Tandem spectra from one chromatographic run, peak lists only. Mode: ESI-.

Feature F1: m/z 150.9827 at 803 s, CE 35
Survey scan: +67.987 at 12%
{"mz_array": [50.4342,59.2050,63.0029,74.8442,76.3861,77.1128,88.6440,106.9926],
 "intensity_array": [447,466,569,435,433,439,456,1000]}

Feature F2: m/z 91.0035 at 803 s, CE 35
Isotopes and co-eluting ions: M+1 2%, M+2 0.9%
{"mz_array": [51.3719,64.8804,70.4722],
 "intensity_array": [829,1000,934]}

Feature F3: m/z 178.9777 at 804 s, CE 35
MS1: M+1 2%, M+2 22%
{"mz_array": [55.9170,67.9273,71.0467,90.8663,90.9978,94.9925,101.0441,111.0781,134.9877,178.9775],
 "intensity_array": [35,34,36,39,947,78,33,40,1000,86]}

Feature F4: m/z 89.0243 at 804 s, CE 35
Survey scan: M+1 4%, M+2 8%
{"mz_array": [54.7154,55.3429,59.5977,60.6013,62.0508,65.5124,67.0916,76.8423,84.2807,89.0241],
 "intensity_array": [116,129,105,113,136,109,132,103,121,1000]}

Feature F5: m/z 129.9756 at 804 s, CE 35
{"mz_array": [61.9881],
 "intensity_array": [1000]}

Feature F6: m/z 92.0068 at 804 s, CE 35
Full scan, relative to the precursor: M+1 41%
{"mz_array": [55.2764,72.6074,76.0048,82.5200],
 "intensity_array": [983,998,1000,937]}

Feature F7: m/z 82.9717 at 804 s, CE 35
{"mz_array": [53.6036,58.9093,61.6501,62.7265],
 "intensity_array": [899,968,1000,970]}

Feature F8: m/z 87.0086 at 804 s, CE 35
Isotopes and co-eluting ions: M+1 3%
{"mz_array": [52.7558,54.0956,62.8911,71.9645,79.5988],
 "intensity_array": [993,882,845,909,1000]}

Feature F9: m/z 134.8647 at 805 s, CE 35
{"mz_array": [67.0707,69.0987,89.0239,134.8650],
 "intensity_array": [193,189,857,1000]}

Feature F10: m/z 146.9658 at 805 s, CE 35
{"mz_array": [61.9881],
 "intensity_array": [1000]}

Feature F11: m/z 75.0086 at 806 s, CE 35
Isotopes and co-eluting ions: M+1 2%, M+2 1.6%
{"mz_array": [57.2176,73.1080,75.0085],
 "intensity_array": [125,118,1000]}

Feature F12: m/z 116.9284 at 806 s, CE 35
{"mz_array": [50.9624,54.0600,67.0417,73.0293,99.9255,116.9282],
 "intensity_array": [72,72,83,400,1000,893]}

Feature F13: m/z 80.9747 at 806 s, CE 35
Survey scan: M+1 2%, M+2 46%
{"mz_array": [56.2743,57.8731,58.7709,58.8507,60.7143,61.0502,61.3738,70.3151,73.3055,77.3383],
 "intensity_array": [969,931,996,996,948,783,816,1000,911,852]}

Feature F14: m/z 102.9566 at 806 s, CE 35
{"mz_array": [95.4179,97.3316,100.3348],
 "intensity_array": [997,918,1000]}

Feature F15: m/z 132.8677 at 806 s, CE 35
{"mz_array": [50.2520,50.3175,64.1515,79.8968,87.6438,95.6759,96.9720,97.6406,132.8672],
 "intensity_array": [213,176,198,195,177,224,201,184,1000]}

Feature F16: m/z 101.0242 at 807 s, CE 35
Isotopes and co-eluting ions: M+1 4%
{"mz_array": [59.9985,61.9984,74.0849,101.0236],
 "intensity_array": [793,779,735,1000]}

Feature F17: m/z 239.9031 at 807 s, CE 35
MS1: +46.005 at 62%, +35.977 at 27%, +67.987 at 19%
{"mz_array": [58.9159,74.8766,118.9057,150.0008,150.0086],
 "intensity_array": [643,532,612,1000,616]}

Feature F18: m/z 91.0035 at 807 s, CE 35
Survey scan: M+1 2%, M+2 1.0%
{"mz_array": [63.4255,66.3362,70.0213,80.1669],
 "intensity_array": [922,945,820,1000]}

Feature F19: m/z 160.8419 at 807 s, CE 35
{"mz_array": [60.0474,80.8967,104.9859,160.8416],
 "intensity_array": [234,247,383,1000]}

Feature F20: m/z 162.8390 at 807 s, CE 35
{"mz_array": [82.9468,88.1022,158.9213,162.8389],
 "intensity_array": [188,193,185,1000]}

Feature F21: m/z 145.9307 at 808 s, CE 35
{"mz_array": [52.9404,57.0947,58.7732,61.9879,70.6647,85.3407,90.4693,125.3785,135.4731,136.0477],
 "intensity_array": [313,335,353,1000,316,366,408,312,323,311]}

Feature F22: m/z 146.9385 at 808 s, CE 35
{"mz_array": [61.9881],
 "intensity_array": [1000]}

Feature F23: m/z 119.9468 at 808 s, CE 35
{"mz_array": [61.9881,75.6865,76.0439,92.3152,95.6958,98.1076],
 "intensity_array": [1000,93,91,101,118,127]}

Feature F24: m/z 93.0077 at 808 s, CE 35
{"mz_array": [64.1440,64.3147,67.4890,84.2438,85.3846],
 "intensity_array": [965,914,1000,871,825]}

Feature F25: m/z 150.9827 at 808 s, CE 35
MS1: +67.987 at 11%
{"mz_array": [54.4126,63.0028,77.5592,147.9822],
 "intensity_array": [510,1000,555,538]}

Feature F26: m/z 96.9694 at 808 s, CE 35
{"mz_array": [77.9681,78.9588,79.9571],
 "intensity_array": [56,1000,741]}

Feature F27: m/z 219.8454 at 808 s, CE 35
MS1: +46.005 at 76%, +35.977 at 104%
{"mz_array": [52.0007,58.0228,107.8445,129.8667,148.0525,150.9826,214.2630],
 "intensity_array": [626,513,610,1000,766,629,599]}

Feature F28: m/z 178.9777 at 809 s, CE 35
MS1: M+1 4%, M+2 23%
{"mz_array": [90.9978,92.9448,94.9927,120.8750,122.9591,134.9877,136.9211,178.9775],
 "intensity_array": [954,42,88,40,46,1000,43,90]}

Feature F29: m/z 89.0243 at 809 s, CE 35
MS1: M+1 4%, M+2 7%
{"mz_array": [53.8702,59.9579,71.7952,89.0242],
 "intensity_array": [150,138,139,1000]}

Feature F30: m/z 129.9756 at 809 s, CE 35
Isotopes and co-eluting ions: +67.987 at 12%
{"mz_array": [61.9881],
 "intensity_array": [1000]}

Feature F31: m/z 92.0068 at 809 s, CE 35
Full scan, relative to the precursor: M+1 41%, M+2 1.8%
{"mz_array": [52.1815,64.0625,66.9641,70.1902,70.7819],
 "intensity_array": [758,768,746,735,1000]}

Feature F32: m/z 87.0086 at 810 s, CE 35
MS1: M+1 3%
{"mz_array": [53.3422,53.4086,56.8653,65.7004,72.7025,77.3394],
 "intensity_array": [953,937,1000,992,907,892]}

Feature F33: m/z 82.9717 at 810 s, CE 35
{"mz_array": [52.6304,56.9558,58.0728,60.6137,61.8146,64.4606,73.6346],
 "intensity_array": [908,854,1000,747,757,787,861]}

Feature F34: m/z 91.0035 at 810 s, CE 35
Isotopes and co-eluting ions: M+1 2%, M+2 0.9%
{"mz_array": [51.7852,60.7879,70.8945,77.4101,81.2789,86.9591,87.9609],
 "intensity_array": [964,887,1000,999,811,932,991]}

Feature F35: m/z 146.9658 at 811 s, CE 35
{"mz_array": [61.9881],
 "intensity_array": [1000]}

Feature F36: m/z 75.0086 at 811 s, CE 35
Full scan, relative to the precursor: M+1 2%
{"mz_array": [54.0848,72.9302,75.0085],
 "intensity_array": [130,124,1000]}

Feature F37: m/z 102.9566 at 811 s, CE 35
{"mz_array": [50.9614,54.1183,59.8918,62.1221,63.6150,63.7495,64.5911,77.0220,94.2756],
 "intensity_array": [665,852,1000,696,724,619,747,685,742]}

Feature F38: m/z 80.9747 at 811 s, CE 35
{"mz_array": [51.0213,53.4431,58.8695,63.6719,64.7669,72.8827,73.7684],
 "intensity_array": [962,989,980,1000,931,988,1000]}

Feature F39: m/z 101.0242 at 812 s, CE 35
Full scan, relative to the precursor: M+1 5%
{"mz_array": [54.9995,55.0772,68.9418,83.0155],
 "intensity_array": [916,840,904,1000]}

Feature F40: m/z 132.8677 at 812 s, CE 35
{"mz_array": [67.9056,78.9826,87.0084,94.0314,132.8675],
 "intensity_array": [183,192,206,181,1000]}

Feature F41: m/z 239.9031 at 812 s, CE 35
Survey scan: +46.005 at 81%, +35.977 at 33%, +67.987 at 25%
{"mz_array": [56.0493,117.1555,138.8185,195.8127],
 "intensity_array": [750,1000,789,689]}

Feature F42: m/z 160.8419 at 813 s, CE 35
{"mz_array": [56.7761,85.3899,98.2665,103.9890,104.9858,160.8417],
 "intensity_array": [164,174,184,188,238,1000]}

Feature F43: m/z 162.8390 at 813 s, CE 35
{"mz_array": [50.9865,56.9886,61.9880,91.0188,117.8870,134.9850,142.1746,160.0346,162.8388],
 "intensity_array": [164,191,230,227,205,161,168,184,1000]}

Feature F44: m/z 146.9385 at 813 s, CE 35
{"mz_array": [61.9881],
 "intensity_array": [1000]}

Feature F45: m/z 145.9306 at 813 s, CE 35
{"mz_array": [51.9131,61.9879,87.0000,87.8906],
 "intensity_array": [300,1000,290,298]}

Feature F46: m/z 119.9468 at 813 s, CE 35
{"mz_array": [55.9320,61.9881,64.9851,70.0964,106.0607],
 "intensity_array": [86,1000,97,92,100]}

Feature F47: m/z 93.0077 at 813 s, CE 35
{"mz_array": [51.9564,53.2079,63.1706,64.1530,77.1667,79.2886,85.4065],
 "intensity_array": [833,833,835,1000,962,854,973]}

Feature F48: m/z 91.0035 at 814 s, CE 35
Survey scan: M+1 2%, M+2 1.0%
{"mz_array": [50.9101,53.8047,58.1028,61.4865,61.8357,65.4406,75.8835,77.1033,85.8271],
 "intensity_array": [617,610,754,701,784,800,1000,705,731]}

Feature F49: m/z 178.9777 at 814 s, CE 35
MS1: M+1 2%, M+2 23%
{"mz_array": [90.9978,94.9927,134.9877,178.9775],
 "intensity_array": [1000,57,876,117]}

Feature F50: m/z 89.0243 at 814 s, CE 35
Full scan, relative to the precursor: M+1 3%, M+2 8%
{"mz_array": [57.4417,57.8858,79.6295,80.3960,89.0241],
 "intensity_array": [148,143,159,164,1000]}

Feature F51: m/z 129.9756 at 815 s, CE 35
{"mz_array": [61.9881],
 "intensity_array": [1000]}

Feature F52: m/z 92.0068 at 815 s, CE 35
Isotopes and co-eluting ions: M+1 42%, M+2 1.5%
{"mz_array": [50.5905,77.1309,85.2951],
 "intensity_array": [897,983,1000]}

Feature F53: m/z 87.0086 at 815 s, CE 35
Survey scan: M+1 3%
{"mz_array": [62.9666,64.2956,66.7160,68.9835,69.1881,73.1234],
 "intensity_array": [913,910,1000,984,952,943]}

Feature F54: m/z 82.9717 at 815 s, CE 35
{"mz_array": [55.6529,57.3165,63.4508,73.6291,77.5517,80.8317],
 "intensity_array": [750,1000,823,803,889,883]}

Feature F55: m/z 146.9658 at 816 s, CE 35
{"mz_array": [61.9881],
 "intensity_array": [1000]}

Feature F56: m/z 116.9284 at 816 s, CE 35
{"mz_array": [59.9574,73.0290,92.8670,99.9255,116.9283],
 "intensity_array": [63,286,61,1000,769]}

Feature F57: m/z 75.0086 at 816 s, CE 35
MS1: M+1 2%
{"mz_array": [64.4154,75.0084],
 "intensity_array": [116,1000]}

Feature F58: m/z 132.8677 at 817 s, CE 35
{"mz_array": [50.2375,69.3637,93.0316,113.3316,132.8674],
 "intensity_array": [330,272,262,285,1000]}

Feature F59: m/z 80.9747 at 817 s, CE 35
{"mz_array": [51.2304,54.1187,56.8630,61.4389,74.4594,79.4194],
 "intensity_array": [1000,869,870,888,846,997]}

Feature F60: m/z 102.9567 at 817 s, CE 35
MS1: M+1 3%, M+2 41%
{"mz_array": [56.4196,68.8420,74.1684,77.2945,81.2148,82.9230],
 "intensity_array": [850,897,898,1000,944,831]}

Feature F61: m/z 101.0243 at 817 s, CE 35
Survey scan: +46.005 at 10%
{"mz_array": [52.4557,56.1272,61.5688,67.2625,68.4996,68.7049,77.2836,79.5444,98.2267],
 "intensity_array": [938,924,971,938,906,834,970,1000,810]}

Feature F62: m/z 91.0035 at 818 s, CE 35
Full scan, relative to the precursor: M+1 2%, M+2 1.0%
{"mz_array": [73.0309,79.0291,79.0315,88.9796],
 "intensity_array": [800,1000,834,787]}

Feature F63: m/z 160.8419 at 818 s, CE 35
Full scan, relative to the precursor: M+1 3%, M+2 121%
{"mz_array": [58.9484,103.0990,104.9859,114.9708,160.8416],
 "intensity_array": [163,158,184,161,1000]}

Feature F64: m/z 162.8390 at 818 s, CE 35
{"mz_array": [56.7134,57.7946,59.0240,60.4411,60.8400,62.1383,72.8426,77.1143,88.1685,162.8387],
 "intensity_array": [239,206,204,205,228,221,236,233,241,1000]}

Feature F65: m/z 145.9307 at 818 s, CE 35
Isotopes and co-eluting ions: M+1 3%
{"mz_array": [51.9267,61.9880,63.9350,64.0594,110.9045],
 "intensity_array": [358,1000,345,453,352]}

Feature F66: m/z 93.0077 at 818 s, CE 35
{"mz_array": [50.6287,58.7589,63.8182,70.3644,72.9119,77.3225,77.5391,89.9537,91.3095],
 "intensity_array": [921,962,950,973,1000,962,958,972,955]}

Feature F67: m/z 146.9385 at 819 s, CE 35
{"mz_array": [61.9881],
 "intensity_array": [1000]}

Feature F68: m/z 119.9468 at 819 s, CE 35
{"mz_array": [58.6404,61.9881,68.3776,68.7759,74.0450,81.3305,82.2647,96.6789,102.2797,106.4736],
 "intensity_array": [97,1000,94,93,94,84,92,85,91,89]}

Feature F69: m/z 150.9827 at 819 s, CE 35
{"mz_array": [63.0029,98.0461,106.9314,114.0910,146.8734],
 "intensity_array": [1000,686,659,648,704]}

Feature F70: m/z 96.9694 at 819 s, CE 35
{"mz_array": [78.0006,78.9587,79.9571],
 "intensity_array": [59,1000,726]}

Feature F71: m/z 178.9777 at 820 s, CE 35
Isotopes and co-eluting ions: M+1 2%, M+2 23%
{"mz_array": [90.9978,94.9927,104.0698,129.0047,134.9877,178.9773],
 "intensity_array": [1000,57,37,44,885,73]}

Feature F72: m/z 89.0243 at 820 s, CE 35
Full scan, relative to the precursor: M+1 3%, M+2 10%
{"mz_array": [69.9317,69.9386,75.9072,89.0241],
 "intensity_array": [103,106,109,1000]}

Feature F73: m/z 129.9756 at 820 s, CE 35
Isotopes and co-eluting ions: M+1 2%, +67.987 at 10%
{"mz_array": [61.9881],
 "intensity_array": [1000]}

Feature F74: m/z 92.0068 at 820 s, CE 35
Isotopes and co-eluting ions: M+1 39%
{"mz_array": [59.4945,60.4727,76.6732,77.6215,89.7586],
 "intensity_array": [999,845,1000,973,963]}

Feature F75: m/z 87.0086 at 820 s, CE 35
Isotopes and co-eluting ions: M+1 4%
{"mz_array": [59.8314,61.4853,61.9732,72.4891,73.7948,74.7011,81.5885],
 "intensity_array": [850,859,847,854,856,817,1000]}

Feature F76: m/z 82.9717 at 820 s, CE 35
{"mz_array": [51.8282,52.7088,54.1799,61.2492,61.7590,64.5596,67.1521,67.7799,75.0094,80.8044],
 "intensity_array": [845,854,1000,904,809,790,814,885,902,810]}

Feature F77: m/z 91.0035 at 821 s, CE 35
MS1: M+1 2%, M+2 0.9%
{"mz_array": [51.3258,53.4842,55.6402,62.9486,81.2639],
 "intensity_array": [915,892,820,1000,874]}

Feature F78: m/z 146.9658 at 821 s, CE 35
{"mz_array": [61.9881],
 "intensity_array": [1000]}

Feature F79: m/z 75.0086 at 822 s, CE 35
{"mz_array": [50.1666,53.7983,57.0885,60.0966,72.6891,75.0085],
 "intensity_array": [155,154,139,140,144,1000]}

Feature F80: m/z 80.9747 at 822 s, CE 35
{"mz_array": [50.6614,51.8964,53.1985,55.0002,58.8279,59.8358,63.2562,66.3330,66.6985],
 "intensity_array": [846,859,911,882,906,942,844,1000,969]}

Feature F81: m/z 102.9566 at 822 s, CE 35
{"mz_array": [63.1755,67.7990,77.2985,80.4962,93.7181],
 "intensity_array": [869,1000,851,883,894]}

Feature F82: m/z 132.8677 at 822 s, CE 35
{"mz_array": [59.9106,85.0276,105.1157,132.8675],
 "intensity_array": [213,244,233,1000]}

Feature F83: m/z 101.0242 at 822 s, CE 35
{"mz_array": [52.4518,61.5517,79.6917,94.9259,98.3335],
 "intensity_array": [1000,866,947,879,917]}

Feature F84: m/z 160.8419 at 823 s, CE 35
{"mz_array": [50.9677,54.2431,61.5113,96.8784,100.1542,104.6701,111.6573,114.6316,138.2073,160.8417],
 "intensity_array": [256,261,221,248,315,235,260,243,236,1000]}

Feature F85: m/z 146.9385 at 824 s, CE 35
{"mz_array": [61.9881],
 "intensity_array": [1000]}

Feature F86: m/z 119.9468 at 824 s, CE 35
{"mz_array": [61.9881,84.0479,91.9138,102.8608],
 "intensity_array": [1000,99,116,122]}

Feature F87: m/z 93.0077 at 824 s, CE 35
{"mz_array": [51.5582,57.6688,77.4384,81.1289],
 "intensity_array": [1000,800,820,828]}

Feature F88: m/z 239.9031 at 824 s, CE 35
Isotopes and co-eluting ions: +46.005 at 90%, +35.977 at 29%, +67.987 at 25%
{"mz_array": [59.8623,61.3552,86.2222,90.7024,129.0494,144.8628,173.5555,175.3979,212.8620,219.2997],
 "intensity_array": [841,689,827,764,854,804,1000,712,838,838]}

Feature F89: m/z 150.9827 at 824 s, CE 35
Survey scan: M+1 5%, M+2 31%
{"mz_array": [53.9552,63.0029,90.0904,99.1079,106.9886,106.9925],
 "intensity_array": [479,723,400,467,439,1000]}

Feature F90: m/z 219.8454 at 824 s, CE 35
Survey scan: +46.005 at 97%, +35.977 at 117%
{"mz_array": [50.0539,84.0449,129.8667,150.0085,150.0152,172.8203],
 "intensity_array": [594,712,1000,713,628,600]}

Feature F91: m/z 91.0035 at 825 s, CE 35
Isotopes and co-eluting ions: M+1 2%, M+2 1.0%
{"mz_array": [52.6555,76.4182,83.4311],
 "intensity_array": [885,1000,978]}

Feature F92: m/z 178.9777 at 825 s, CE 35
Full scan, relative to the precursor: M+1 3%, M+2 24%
{"mz_array": [73.8960,90.9978,94.9928,105.9835,134.9877,178.9773],
 "intensity_array": [45,1000,62,50,965,92]}

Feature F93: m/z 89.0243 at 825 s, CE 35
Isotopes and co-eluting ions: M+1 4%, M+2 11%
{"mz_array": [58.0414,60.0609,61.9489,63.9999,89.0241],
 "intensity_array": [146,163,137,150,1000]}

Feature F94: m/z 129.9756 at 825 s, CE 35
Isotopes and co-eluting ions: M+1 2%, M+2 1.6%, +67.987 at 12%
{"mz_array": [61.9881],
 "intensity_array": [1000]}

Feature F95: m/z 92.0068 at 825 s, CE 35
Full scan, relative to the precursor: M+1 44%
{"mz_array": [58.0293,64.9503,66.8889,78.1027],
 "intensity_array": [1000,917,887,886]}

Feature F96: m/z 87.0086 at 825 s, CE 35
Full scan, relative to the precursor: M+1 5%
{"mz_array": [54.0546,54.6755,71.7860,77.1553],
 "intensity_array": [863,1000,896,883]}

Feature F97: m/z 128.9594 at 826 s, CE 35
{"mz_array": [56.4345,60.6145,61.4160,61.8602,72.7215,85.0291,86.7254,88.8943,104.4848,117.0447],
 "intensity_array": [749,922,770,802,846,795,735,1000,726,814]}

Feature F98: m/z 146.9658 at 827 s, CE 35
{"mz_array": [61.9881],
 "intensity_array": [1000]}

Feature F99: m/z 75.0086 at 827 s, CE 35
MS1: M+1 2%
{"mz_array": [50.1778,56.0690,57.1582,75.0085],
 "intensity_array": [119,140,160,1000]}

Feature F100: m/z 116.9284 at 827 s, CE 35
{"mz_array": [53.0101,73.0291,75.8879,99.9255,116.9282],
 "intensity_array": [54,255,61,1000,592]}

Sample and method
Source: Vibrio cholerae
MS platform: Thermo Fusion Orbitrap
Method: rp neg
Genotype: wild type
Material: bacterial cells
Strain: N16961 background
Sample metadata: sample source: Bacterial origin
Title: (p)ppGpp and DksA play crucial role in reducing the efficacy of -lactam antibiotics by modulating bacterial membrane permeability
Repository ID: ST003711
